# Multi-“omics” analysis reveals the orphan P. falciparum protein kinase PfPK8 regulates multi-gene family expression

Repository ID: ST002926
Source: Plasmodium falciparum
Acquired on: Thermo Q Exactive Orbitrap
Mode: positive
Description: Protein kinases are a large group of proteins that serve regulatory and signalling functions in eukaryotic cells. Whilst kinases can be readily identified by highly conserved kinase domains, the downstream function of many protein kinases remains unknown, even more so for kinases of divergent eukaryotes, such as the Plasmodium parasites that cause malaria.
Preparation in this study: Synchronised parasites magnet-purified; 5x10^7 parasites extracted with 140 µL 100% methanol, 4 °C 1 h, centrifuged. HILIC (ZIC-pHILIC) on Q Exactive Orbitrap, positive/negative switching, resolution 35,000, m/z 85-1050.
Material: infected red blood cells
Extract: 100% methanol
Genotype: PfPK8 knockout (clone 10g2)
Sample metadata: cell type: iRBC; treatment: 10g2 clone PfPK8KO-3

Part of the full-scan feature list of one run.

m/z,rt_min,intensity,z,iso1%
874.784,7.90,3.6e5,-,-
792.635,7.90,2.0e5,-,-
158.154,7.90,1.9e5,-,-
691.510,7.92,2.9e5,-,-
767.541,7.92,2.2e5,-,-
246.133,7.92,1.7e5,-,-
870.753,7.92,1.7e5,-,-
743.541,7.93,6.6e5,-,-
646.409,7.93,2.2e5,-,-
640.702,7.93,2.1e5,-,-
836.542,7.93,1.9e5,-,-
634.540,7.93,1.9e5,-,-
153.091,7.93,1.6e5,-,-
846.751,7.93,1.3e5,-,-
586.540,7.95,1.8e5,-,-
648.628,7.95,1.8e5,-,-
91.054,7.95,1.6e5,-,-
356.756,7.95,1.6e5,-,-
270.164,7.95,1.5e5,-,-
612.556,7.97,1.2e6,1,38
640.587,7.97,9.8e5,1,52
794.568,7.97,6.6e5,-,-
759.572,7.97,6.0e5,-,-
101.071,7.97,5.6e5,-,-
850.783,7.97,3.3e5,-,-
785.587,7.97,2.8e5,-,-
777.618,7.97,2.5e5,-,-
1004.787,7.97,2.3e5,-,-
313.249,7.97,2.2e5,-,-
90.521,7.97,2.1e5,-,-
87.735,7.97,2.0e5,-,-
830.718,7.97,2.0e5,-,-
899.788,7.97,1.7e5,-,-
637.560,7.97,1.6e5,-,-
839.560,7.97,1.5e5,-,-
770.568,7.98,7.2e5,-,-
752.558,7.98,4.2e5,-,-
670.441,7.98,3.0e5,-,-
610.540,7.98,2.4e5,-,-
839.698,7.98,1.8e5,-,-
